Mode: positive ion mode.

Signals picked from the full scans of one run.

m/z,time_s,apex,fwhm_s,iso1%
647.580,1042,4.6e1,7,-
574.495,1042,3.9e1,21,-
633.568,1042,3.2e1,7,-
547.479,1042,2.3e1,5,-
553.537,1042,2.1e1,3,-
537.868,1042,1.7e1,4,-
567.531,1043,3.4e1,11,-
572.472,1043,2.7e1,4,-
578.531,1043,7.5e1,13,-
338.326,1043,6.6e1,10,-
648.607,1043,6.5e1,3,-
352.343,1043,6.4e1,2,-
540.523,1043,4.7e1,4,-
526.488,1043,4.3e1,3,-
581.548,1043,3.1e1,5,-
628.543,1043,3.0e1,5,-
399.291,1043,2.7e1,4,-
689.648,1043,1.8e1,4,-
536.478,1044,4.8e1,4,-
273.163,1044,4.6e1,5,-
215.123,1044,3.2e1,20,-
535.469,1044,2.2e1,6,-
257.125,1044,1.8e1,6,-
519.438,1044,1.6e1,6,-
552.517,1044,6.6e1,17,-
562.493,1044,5.1e1,11,-
623.590,1044,4.2e1,3,-
569.547,1044,3.0e1,3,-
663.631,1044,2.7e1,5,-
651.625,1044,2.1e1,4,-
521.469,1044,1.7e1,9,-
504.434,1044,1.3e1,6,-
636.599,1045,6.2e1,25,-
660.599,1045,5.3e1,2,-
510.472,1045,3.5e1,3,-
565.517,1045,3.1e1,4,-
596.565,1045,6.3e1,5,-
540.513,1045,5.5e1,6,-
560.482,1045,3.6e1,14,-
733.498,1045,3.3e1,4,-
649.603,1045,3.1e1,5,-
598.577,1045,2.9e1,3,-
659.577,1045,2.8e1,7,-
704.662,1045,2.0e1,6,-
513.485,1045,1.7e1,8,-
813.425,1046,7.3e1,3,60
766.440,1046,6.1e1,4,-
644.571,1046,5.1e1,13,-
1221.653,1046,5.1e1,5,90
536.488,1046,5.1e1,3,54
581.535,1046,3.4e1,8,-
496.452,1046,2.8e1,6,-
533.460,1046,1.9e1,5,-
904.443,1046,7.9e1,5,65
592.540,1046,7.9e1,13,-
590.524,1046,7.4e1,16,50
632.572,1046,5.8e1,11,-
635.585,1046,4.1e1,8,-
498.471,1046,2.5e1,4,-
639.611,1046,2.2e1,3,-
549.479,1046,2.1e1,3,-
690.471,1046,2.1e1,2,-
495.435,1046,1.6e1,3,-
588.515,1047,4.2e1,3,47
582.553,1047,6.3e1,9,-
621.584,1047,4.4e1,11,-
605.538,1047,3.3e1,10,-
526.503,1047,3.2e1,5,-
399.298,1047,2.3e1,6,-
665.610,1047,2.2e1,4,-
682.605,1047,2.0e1,2,-
548.489,1048,4.4e1,4,55
647.589,1048,3.6e1,5,-
567.520,1048,2.9e1,5,-
625.605,1048,2.3e1,4,-
677.635,1048,2.0e1,5,-
961.529,1048,1.8e1,8,-
693.653,1048,1.5e1,7,-
673.839,1048,1.5e1,7,-
466.412,1048,1.5e1,7,-
568.540,1048,5.3e1,14,-
602.537,1048,4.5e1,4,-
508.450,1048,3.3e1,13,-
544.446,1048,2.3e1,6,-
587.492,1048,1.9e1,6,-
566.524,1049,7.0e1,5,-
604.542,1049,6.3e1,21,-
674.610,1049,4.9e1,12,-
273.156,1049,3.8e1,3,-
553.521,1049,3.1e1,10,-
521.447,1049,2.1e1,4,-
481.415,1049,1.4e1,4,-
620.571,1049,7.9e1,9,-
594.554,1049,7.7e1,13,52
648.595,1049,6.7e1,11,-
607.554,1049,4.3e1,5,-
672.600,1049,3.7e1,10,-
498.871,1049,2.6e1,3,-
576.516,1050,5.5e1,9,-
623.586,1050,3.8e1,2,-
670.578,1050,2.3e1,7,-
605.858,1050,1.6e1,4,-
564.514,1050,6.8e1,24,-
273.161,1050,5.3e1,6,-
540.519,1050,4.6e1,16,-
660.595,1050,4.6e1,4,-
522.471,1050,4.5e1,10,-
593.543,1050,3.8e1,10,-
362.906,1050,3.1e1,4,-
656.561,1050,2.7e1,5,-
186.146,1050,1.8e1,5,-
714.630,1050,1.6e1,4,-
664.630,1051,4.2e1,5,-
658.582,1051,3.9e1,3,-
413.258,1051,3.5e1,4,-
635.593,1051,3.2e1,5,-
608.570,1051,8.1e1,14,-
578.523,1051,6.7e1,21,-
430.892,1051,6.1e1,6,-
662.615,1051,5.0e1,19,62
506.446,1051,2.0e1,4,-
508.900,1051,1.8e1,5,-
234.959,1051,1.7e1,6,-
331.202,1051,1.3e1,7,-
554.525,1052,5.5e1,7,-
441.279,1052,5.2e1,11,-
650.611,1052,5.2e1,21,-
532.439,1052,2.7e1,6,-
600.496,1052,2.6e1,5,-
486.232,1052,2.3e1,9,-
504.436,1052,2.0e1,5,-
482.459,1052,1.5e1,6,-
716.638,1052,1.5e1,6,-
543.436,1052,1.4e1,4,-
491.398,1052,1.4e1,4,-
592.536,1052,7.7e1,9,-
602.527,1052,4.7e1,8,-
633.572,1052,3.6e1,10,-
659.589,1052,2.3e1,4,-
103.960,1052,2.2e1,7,-
691.651,1052,1.6e1,6,-
712.615,1052,1.5e1,3,-
566.533,1053,7.5e1,6,33
550.500,1053,5.1e1,21,-
512.485,1053,3.3e1,7,-
590.530,1053,5.9e1,17,-
129.992,1053,5.4e1,23,-
524.488,1053,4.7e1,6,-
664.617,1053,4.1e1,9,-
520.446,1053,2.7e1,5,-
586.488,1053,2.7e1,5,-
531.433,1053,1.7e1,3,-
618.551,1054,6.0e1,16,-
102.135,1054,4.0e1,10,-
182.187,1054,3.6e1,6,-
534.466,1054,3.6e1,9,-
562.501,1054,3.4e1,4,-
631.548,1054,2.6e1,4,-
1222.649,1054,1.8e1,4,-
616.536,1054,4.9e1,14,-
630.560,1054,4.0e1,5,-
551.506,1054,2.7e1,4,-
561.490,1054,2.0e1,7,-
471.317,1054,1.8e1,5,-
331.194,1054,1.7e1,5,-
578.531,1055,6.7e1,4,-
541.529,1055,2.0e1,3,-
646.578,1055,4.5e1,10,-
588.510,1055,3.7e1,4,-
658.581,1055,3.6e1,6,-
637.586,1055,3.2e1,7,-
508.456,1055,2.8e1,12,-
365.874,1055,1.4e1,4,-
102.131,1056,4.5e1,3,-
413.255,1056,3.8e1,7,-
326.863,1056,2.6e1,8,-
518.421,1056,1.6e1,4,-
186.149,1056,3.9e1,6,-
638.593,1056,3.4e1,4,-
530.805,1056,3.0e1,4,-
834.679,1056,2.2e1,4,-
651.434,1056,1.8e1,4,-
492.426,1056,1.3e1,4,-
619.555,1057,2.9e1,7,-
536.476,1057,3.9e1,4,-
688.616,1058,3.7e1,9,-
676.617,1058,3.2e1,4,-
526.506,1058,3.2e1,6,-
977.704,1058,2.0e1,4,-
566.525,1058,5.3e1,6,-
822.473,1059,5.6e1,4,-
870.712,1059,5.1e1,7,-
1023.562,1059,2.4e1,5,-
1113.656,1059,2.4e1,5,-
841.765,1059,2.0e1,4,-
589.499,1059,2.0e1,4,-
653.606,1059,1.6e1,5,-
469.904,1059,6.7e1,9,-
580.535,1059,5.1e1,5,-
401.915,1059,4.7e1,7,-
